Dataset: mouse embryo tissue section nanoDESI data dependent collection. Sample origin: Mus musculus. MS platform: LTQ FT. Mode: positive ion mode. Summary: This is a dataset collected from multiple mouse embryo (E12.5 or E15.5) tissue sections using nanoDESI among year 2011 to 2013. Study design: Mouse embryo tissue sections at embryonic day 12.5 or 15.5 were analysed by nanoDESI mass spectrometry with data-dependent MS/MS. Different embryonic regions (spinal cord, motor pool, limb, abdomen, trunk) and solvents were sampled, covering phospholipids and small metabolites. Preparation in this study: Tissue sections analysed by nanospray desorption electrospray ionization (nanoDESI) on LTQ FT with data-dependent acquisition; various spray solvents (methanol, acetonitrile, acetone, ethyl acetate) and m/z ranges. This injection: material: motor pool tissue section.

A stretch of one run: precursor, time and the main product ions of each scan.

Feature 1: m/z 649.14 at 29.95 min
232.1547	35
335.3920	37
342.1029	49
367.3484	85
506.6013	36
590.5447	44
603.2355	57
617.6601	73
619.3754	39
629.6822	57
630.5782	62
631.5688	100
632.5447	38
633.8251	52

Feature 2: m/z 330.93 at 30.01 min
108.0174	3
147.9704	24
204.9039	6
206.0703	100
252.1446	60
260.1245	6
260.8824	22
272.8665	13
281.2438	6
285.1951	3
291.2180	6
312.3565	4
313.0984	29
314.2085	5

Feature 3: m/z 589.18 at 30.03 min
305.1585	100
306.2612	100
447.4193	4
485.3572	6
496.9851	5
498.3011	5
503.3628	4
528.4686	4
529.3903	7
543.4879	9
559.1847	4
570.3080	14
571.4332	22
575.6389	5

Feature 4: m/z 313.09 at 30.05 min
208.0990	5
222.0922	35
238.1864	13
250.0686	23
252.2759	7
254.3101	6
266.0045	16
280.2216	31
281.3166	8
282.2242	14
284.1029	9
285.1907	6
294.1869	100
295.1763	15

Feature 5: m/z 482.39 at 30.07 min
340.4018	55
341.3348	26
393.1693	22
419.2054	24
421.3094	29
423.2809	29
435.2583	32
437.2647	32
449.2977	58
450.2933	25
451.2592	23
463.3857	100
464.4036	70
465.3204	25
